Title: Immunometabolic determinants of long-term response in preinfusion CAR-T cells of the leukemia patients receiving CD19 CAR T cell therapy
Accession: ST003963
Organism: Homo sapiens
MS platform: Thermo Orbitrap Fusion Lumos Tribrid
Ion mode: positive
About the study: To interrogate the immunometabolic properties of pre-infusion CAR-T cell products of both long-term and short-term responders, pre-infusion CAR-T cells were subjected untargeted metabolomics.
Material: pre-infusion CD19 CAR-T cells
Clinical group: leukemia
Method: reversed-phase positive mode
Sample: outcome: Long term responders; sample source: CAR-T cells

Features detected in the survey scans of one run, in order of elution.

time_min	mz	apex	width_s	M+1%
4.19	159.0764	4.1e5	3	-
4.19	153.0659	4.0e5	25	-
4.19	171.1127	3.2e5	20	-
4.19	186.0761	3.0e5	4	-
4.19	193.1223	2.9e5	5	-
4.19	157.1336	2.9e5	5	-
4.19	142.0862	2.8e5	3	-
4.19	141.1022	2.3e5	32	-
4.19	684.2031	2.1e5	8	-
4.19	152.0818	2.1e5	5	-
4.19	202.1266	2.0e5	4	-
4.19	391.1089	2.0e5	3	-
4.19	137.0709	2.0e5	19	-
4.19	199.1078	2.0e5	6	-
4.19	112.0756	1.9e5	11	-
4.19	107.0490	1.8e5	4	-
4.19	197.0920	1.7e5	14	-
4.20	108.0524	1.1e6	2	-
4.20	165.0742	9.1e5	3	-
4.20	329.0053	7.9e5	178	-
4.20	171.0763	6.5e5	24	-
4.20	136.0756	5.8e5	15	-
4.20	201.1234	3.7e5	50	-
4.20	158.0812	3.6e5	11	-
4.20	202.1079	2.9e5	3	-
4.20	545.1958	2.3e5	3	-
4.20	310.1151	2.1e5	5	-
4.20	147.0763	1.7e5	4	-
4.20	154.0863	1.6e5	18	-
4.21	189.0716	1.2e6	4	-
4.21	137.0789	1.2e6	4	-
4.21	199.0795	9.8e5	4	-
4.21	211.0795	9.7e5	2	-
4.21	168.0862	9.2e5	4	-
4.21	211.0535	5.2e5	4	-
4.21	249.0800	4.2e5	4	-
4.21	217.0900	4.2e5	4	-
4.21	197.0637	4.2e5	3	-
4.21	267.0904	3.6e5	4	-
4.21	233.0849	3.4e5	4	-
4.21	215.0744	3.2e5	4	-
4.21	182.0766	3.2e5	4	-
4.21	153.0739	3.2e5	4	-
4.21	193.1053	2.0e5	5	-
4.21	145.0843	1.8e5	5	-
4.22	120.0763	6.4e5	4	-
4.22	371.1187	5.8e5	2	-
4.22	537.2015	4.0e5	4	-
4.22	523.2129	3.9e5	4	-
4.22	399.1180	3.6e5	4	-
4.22	552.1662	3.4e5	3	-
4.22	251.0955	3.2e5	4	-
4.22	587.1828	3.1e5	4	-
4.22	387.0915	3.1e5	4	-
4.22	181.0688	3.0e5	4	-
4.22	553.1721	2.1e5	3	-
4.22	149.0790	2.1e5	4	-
4.22	213.0586	1.6e5	4	-
4.22	231.0694	1.6e5	5	-
4.24	122.0601	1.7e5	20	-
4.25	127.0865	1.1e6	55	9
4.26	131.0523	2.5e5	61	-
4.27	195.1227	1.3e6	4	10
4.27	217.1047	6.8e5	4	-
4.27	136.1119	3.7e5	3	-
4.27	124.0585	1.7e5	4	-
4.28	231.0841	4.4e5	3	-
4.28	125.0709	4.3e5	202	-
4.28	240.1807	3.1e5	4	-
4.29	113.0709	5.7e5	4	-
4.29	206.1387	2.2e5	3	-
4.30	220.1181	2.9e5	3	-
4.32	136.1120	1.3e6	5	9
4.32	222.1490	2.7e5	5	-
4.33	712.5052	1.9e5	3	-
4.35	113.0709	6.3e5	5	-
4.35	124.0393	5.3e5	26	-
4.35	124.0869	1.4e6	10	-
4.35	118.0862	1.1e6	14	-
4.35	111.0552	3.4e5	97	-
4.36	180.1020	2.2e5	7	-
4.37	298.0971	2.0e5	3	-
4.38	173.1284	8.0e5	72	-
4.40	113.9636	8.6e5	17	-
4.40	125.9862	3.3e5	14	-
4.41	124.0869	1.4e6	2	-
4.41	137.0708	1.7e5	32	-
4.42	157.0834	1.7e5	5	-
4.43	1247.1239	1.4e6	3	81
4.43	178.2840	1.2e6	2	-
4.43	239.1491	9.7e5	3	13
4.43	621.9455	9.2e5	4	-
4.43	714.6478	6.0e5	2	-
4.43	714.5043	5.9e5	2	64
4.43	712.3616	4.6e5	2	-
4.43	712.2190	4.4e5	2	-
4.43	694.9300	4.1e5	2	-
4.43	707.6451	4.0e5	2	-
4.43	623.3177	3.7e5	2	-
4.43	714.7908	3.6e5	4	-
4.43	714.2180	3.3e5	2	-
4.43	695.2155	3.1e5	3	-
4.43	695.3571	2.9e5	3	-
4.43	708.2200	2.8e5	3	-
4.43	619.0673	2.8e5	3	-
4.43	625.3171	2.6e5	3	-
4.43	261.1309	2.4e5	2	-
4.43	612.1839	2.4e5	4	-
4.43	137.9585	2.2e5	3	-
4.43	1246.6240	2.2e5	5	-
4.43	1254.6082	2.2e5	2	59
4.43	1002.3065	2.2e5	3	-
4.43	837.2431	2.0e5	2	-
4.43	830.4200	1.8e5	3	161
4.44	1246.8731	6.7e5	4	178
4.44	695.0721	5.9e5	2	-
4.44	998.1016	3.6e5	3	-
4.44	997.9017	3.2e5	3	-
4.44	707.9341	3.1e5	3	-
4.44	714.3610	2.9e5	3	-
4.44	707.7896	2.7e5	4	-
4.44	708.0768	2.5e5	2	-
4.44	707.3608	2.5e5	3	-
4.44	625.1910	2.4e5	2	-
4.44	833.4203	2.2e5	2	110
4.44	694.7853	2.2e5	4	-
4.44	1254.8590	2.1e5	3	81
4.44	997.7026	2.0e5	3	-
4.44	137.9865	1.8e5	3	-
4.44	820.5873	1.8e5	2	-
4.44	1250.8692	1.6e5	3	153
4.44	701.5013	1.6e5	2	-
4.45	716.0813	9.5e5	4	-
4.45	834.9267	8.2e5	3	59
4.45	626.4473	6.7e5	3	-
4.45	834.7599	6.1e5	4	121
4.45	1002.1105	4.6e5	3	-
4.45	626.6977	4.4e5	3	-
4.45	835.2608	4.4e5	4	-
4.45	1001.5093	4.1e5	3	-
4.45	1001.9103	4.0e5	3	-
4.45	716.3670	3.6e5	3	-
4.45	1251.6291	3.5e5	3	174
4.45	834.5925	3.3e5	3	-
4.45	623.1927	1.9e5	3	-
4.45	699.3554	1.8e5	3	-
4.46	715.9386	1.2e6	3	-
4.46	715.7956	1.1e6	3	-
4.46	715.6523	1.0e6	3	24
4.46	140.0818	9.6e5	38	-
4.46	626.5724	6.8e5	3	-
4.46	716.2235	5.5e5	4	-
4.46	1001.7090	5.1e5	3	-
4.46	626.3217	4.8e5	3	51
4.46	835.5938	3.3e5	3	-
4.46	998.3012	2.7e5	3	-
4.46	626.1962	2.5e5	4	-
4.46	1001.3052	2.4e5	5	-
4.46	275.1102	2.0e5	3	-
4.46	1255.1098	1.8e5	4	-
4.48	118.0862	8.9e5	4	-
4.49	137.0461	2.5e5	4	-
4.49	216.0812	2.0e5	5	-
4.49	223.0490	1.9e5	4	-
4.49	365.0924	1.9e5	5	-
4.50	987.9128	1.5e6	3	34
4.50	988.5138	1.4e6	3	-
4.50	705.7970	1.3e6	3	39
4.50	1234.6375	1.3e6	3	128
4.50	1235.3896	1.3e6	3	-
4.50	823.2616	1.0e6	3	63
4.50	329.1216	1.0e6	3	-
4.50	988.7144	9.5e5	3	-
4.50	358.0751	8.6e5	3	-
4.50	618.4500	8.1e5	3	-
4.50	327.1329	7.1e5	3	-
4.50	495.1887	5.8e5	3	-
4.50	359.0829	3.7e5	3	-
4.50	549.3998	3.6e5	3	-
4.50	1240.3837	3.4e5	3	81
4.50	352.1643	3.2e5	3	-
4.50	357.1196	2.7e5	2	-
4.50	342.1071	2.3e5	3	-
4.50	1240.1327	2.1e5	2	168
4.50	172.0588	1.9e5	3	-
4.50	178.2867	1.9e5	4	-
4.51	248.0313	1.3e6	4	-
4.51	706.6563	1.1e6	3	-
4.51	617.6981	9.9e5	3	14
4.51	188.0707	9.5e5	3	-
4.51	197.0492	9.3e5	4	-
4.51	349.1276	9.2e5	4	-
4.51	205.0971	7.5e5	3	-
4.51	987.7120	6.6e5	3	-
4.51	1234.3870	5.1e5	3	-
4.51	117.0641	4.4e5	3	-
4.51	549.5115	4.3e5	3	-
4.51	549.2886	3.4e5	4	79
4.51	178.2826	3.1e5	5	-
4.51	153.0853	2.8e5	4	-
